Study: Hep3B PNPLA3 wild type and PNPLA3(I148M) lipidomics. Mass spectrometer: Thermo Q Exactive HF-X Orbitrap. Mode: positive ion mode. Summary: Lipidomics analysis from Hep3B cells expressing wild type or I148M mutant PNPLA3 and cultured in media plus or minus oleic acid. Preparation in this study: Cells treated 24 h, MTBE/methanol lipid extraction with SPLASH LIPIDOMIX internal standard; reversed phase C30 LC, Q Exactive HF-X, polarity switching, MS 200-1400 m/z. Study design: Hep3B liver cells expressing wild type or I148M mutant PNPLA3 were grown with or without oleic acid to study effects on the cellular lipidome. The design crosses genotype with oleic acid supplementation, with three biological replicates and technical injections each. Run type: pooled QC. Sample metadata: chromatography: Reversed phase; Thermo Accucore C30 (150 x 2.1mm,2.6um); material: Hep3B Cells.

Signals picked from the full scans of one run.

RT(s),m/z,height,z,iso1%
1264,684.6113,2.2e6,-,-
1264,663.4532,2.2e6,-,-
1264,666.6008,2.1e6,-,-
1265,951.7772,8.3e6,1,59
1265,972.8933,6.1e6,1,92
1265,526.4312,1.8e6,-,-
1266,1867.6623,5.4e6,1,115
1266,913.8211,3.3e6,-,-
1266,232.7072,3.3e6,-,-
1266,1842.6539,1.8e6,-,-
1266,924.5842,1.5e6,-,-
1267,204.9588,5.9e6,-,-
1267,971.8782,5.3e6,-,-
1267,940.2184,4.7e6,-,-
1267,204.8473,4.5e6,-,-
1267,923.5924,4.3e6,-,-
1267,205.0703,3.6e6,-,-
1267,232.7144,3.4e6,-,-
1267,204.9648,3.1e6,-,-
1267,232.9582,2.5e6,-,-
1267,232.9650,2.4e6,-,-
1267,204.8533,2.3e6,-,-
1267,666.6581,2.1e6,-,-
1267,232.8357,1.4e6,-,-
1268,202.0682,5.0e6,-,-
1268,1823.6096,4.6e6,1,102
1268,201.9567,4.6e6,-,-
1268,1822.6308,4.2e6,-,-
1268,202.0740,3.4e6,-,-
1268,202.1797,3.4e6,-,-
1268,201.9622,2.1e6,-,-
1269,202.1854,2.2e6,-,-
1269,912.8465,8.2e6,-,-
1269,896.9223,8.0e6,1,71
1269,913.8624,4.4e6,-,-
1269,946.8724,4.2e6,1,60
1269,1797.5951,4.2e6,1,75
1269,226.4609,2.0e6,-,-
1270,905.7300,8.0e6,-,-
1270,960.8567,8.0e6,1,70
1270,214.4631,5.1e6,-,-
1270,226.2036,3.4e6,-,-
1270,925.7636,3.1e6,-,-
1270,226.2103,3.0e6,-,-
1270,226.4546,2.2e6,-,-
1270,302.7944,2.0e6,-,-
1270,905.3442,1.9e6,-,-
1271,1770.5836,5.0e6,1,91
1272,887.5045,5.1e6,-,-
1272,872.2350,5.0e6,-,-
1272,219.7062,2.9e6,-,-
1272,640.6034,2.6e6,-,-
1272,219.9509,2.1e6,-,-
1273,1745.5610,6.5e6,-,-
1273,899.7455,4.2e6,1,85
1273,219.6999,3.0e6,-,-
1274,1718.5411,4.8e6,1,101
1275,1476.3757,4.3e6,1,67
1275,1693.5270,3.9e6,-,-
1275,860.1341,3.1e6,-,-
1275,1475.3694,2.5e6,-,-
1275,658.5958,2.2e6,-,-
1275,213.2022,2.1e6,-,-
1275,942.8481,1.8e6,-,-
1275,1753.6126,1.7e6,1,138
1275,213.4471,1.5e6,-,-
1276,1501.3849,7.5e6,1,99
1276,873.7300,5.7e6,1,61
1276,981.8654,3.0e6,-,-
1276,1527.4014,2.4e6,-,-
1276,213.1963,1.9e6,-,-
1276,641.6029,1.0e6,-,-
1277,1315.2019,6.5e6,1,94
1277,1237.1557,4.7e6,1,84
1277,665.6549,4.0e6,-,-
1277,845.5613,3.3e6,-,-
1277,313.3212,2.1e6,-,-
1277,1912.7598,1.6e6,-,-
1278,994.8779,3.2e6,1,81
1278,1859.7232,2.9e6,1,163
1278,671.5738,2.7e6,-,-
1278,243.2107,2.5e6,-,-
1278,1834.7103,2.4e6,1,49
1278,257.2261,2.1e6,-,-
1278,259.2420,2.0e6,-,-
1278,215.1794,1.7e6,-,-
1278,287.2734,1.5e6,-,-
1278,680.4803,1.4e6,-,-
1278,1833.7002,1.3e6,-,-
1278,313.1431,1.2e6,-,-
1278,679.6341,1.1e6,-,-
1278,247.2419,9.5e5,-,-
1279,1807.6933,7.5e6,1,133
1279,968.8638,4.7e6,1,85
1279,614.5871,4.2e6,-,-
1279,1341.2190,3.4e6,1,106
1279,1194.1131,2.5e6,-,-
1279,876.8014,2.3e6,-,-
1279,936.8073,1.8e6,-,-
1279,903.8197,1.7e6,-,-
1279,1885.7396,1.3e6,1,136
1279,1268.1292,1.2e6,-,-
1279,726.6907,1.0e6,-,-
1279,229.1948,9.9e5,-,-
1279,723.5109,9.7e5,-,-
1279,203.1794,9.0e5,-,-
1279,1020.8973,8.1e5,1,87
1279,1038.9079,7.7e5,-,-
1279,911.7954,7.4e5,-,-
1279,565.5664,7.4e5,-,-
1279,697.5892,3.2e6,-,-
1279,916.8326,2.9e6,1,66
1279,961.8177,2.8e6,1,70
1279,383.3669,1.9e6,1,34
1279,954.8478,1.7e6,1,81
1279,965.7933,1.7e6,1,60
1279,526.4314,1.7e6,-,-
1279,367.3358,1.2e6,-,-
1279,1027.9127,1.2e6,1,63
1279,1251.1725,1.1e6,-,-
1279,256.2632,8.0e5,-,-
1280,949.8186,4.8e6,1,75
1280,987.8330,2.8e6,1,60
1280,645.5811,2.6e6,1,50
1280,1000.8911,2.4e6,1,77
1280,628.4996,9.8e5,-,-
1280,1542.4229,7.4e5,-,-
1280,888.8358,6.9e5,-,-
1280,1806.6582,6.9e5,-,-
1280,330.2639,6.1e5,-,-
1281,890.8166,4.8e6,1,62
1281,1367.2350,2.2e6,1,109
1281,872.7754,2.0e6,-,-
1281,383.3306,1.7e6,-,-
1281,824.7695,1.1e6,1,60
1281,1003.8082,8.3e5,-,-
1281,285.2423,8.1e5,-,-
1281,1883.6947,6.5e5,-,-
1282,971.8821,6.1e6,-,-
1282,974.8737,6.0e6,1,67
1282,723.6019,5.9e6,1,53
1282,939.7781,4.1e6,1,72
1282,902.8179,2.7e6,-,-
1282,617.5499,1.5e6,1,49
1282,707.6057,1.1e6,1,56
1282,589.5556,1.1e6,-,-
1282,1567.4319,8.9e5,-,-
1282,452.3944,8.1e5,-,-
1282,977.7931,7.6e5,1,76
1282,229.7082,6.5e5,-,-
1282,1857.6804,6.4e5,1,105
1282,716.6307,6.2e5,-,-
1283,862.8220,4.3e6,1,73
1283,746.6587,3.8e6,1,25
1283,942.8481,2.5e6,1,63
1283,1420.2699,2.2e6,-,-
1283,666.6574,2.0e6,-,-
1283,1820.6663,2.0e6,1,62
1283,1393.2529,1.5e6,1,122
1283,1593.4480,1.4e6,1,101
1283,1419.2654,1.2e6,-,-
1283,730.6596,1.1e6,-,-
1283,1619.4637,1.0e6,1,148
1283,211.1327,6.9e5,-,-
1283,910.7581,6.7e5,1,86
1283,468.3895,6.5e5,-,-
1284,619.5659,6.7e6,1,37
1284,1793.6477,2.2e6,1,128
1284,864.7977,2.1e6,1,63
1284,850.7846,1.4e6,-,-
1284,964.9081,1.1e6,-,-
1284,271.1514,8.8e5,-,-
1284,927.0440,8.4e5,-,-
1284,246.1011,7.3e5,-,-
1284,739.5754,7.2e5,-,-
1285,591.5348,4.2e6,1,47
1285,1767.6340,2.6e6,1,103
1285,1039.8640,1.0e6,1,62
1285,1568.4384,9.1e5,-,-
1285,1329.2199,7.8e5,1,85
1285,637.6238,7.1e5,-,-
1285,223.2042,7.0e5,-,-
1285,743.6780,6.3e5,-,-
1286,970.8793,7.4e6,-,-
1286,913.7621,5.6e6,1,65
1286,836.8060,4.8e6,1,44
1286,996.8951,3.1e6,1,89
1286,1060.9269,3.0e6,1,102
1286,563.5391,1.9e6,1,37
1286,900.6811,1.5e6,-,-
1286,885.0856,1.5e6,-,-
1286,877.8052,1.4e6,-,-
1286,760.5829,1.2e6,1,39
1286,663.6393,1.1e6,-,-
1286,725.6086,1.0e6,-,-
1286,504.0408,9.8e5,-,-
1286,886.0757,9.5e5,-,-
1286,352.2456,9.2e5,-,-
1286,290.2687,7.7e5,-,-
1287,593.5503,4.9e6,1,37
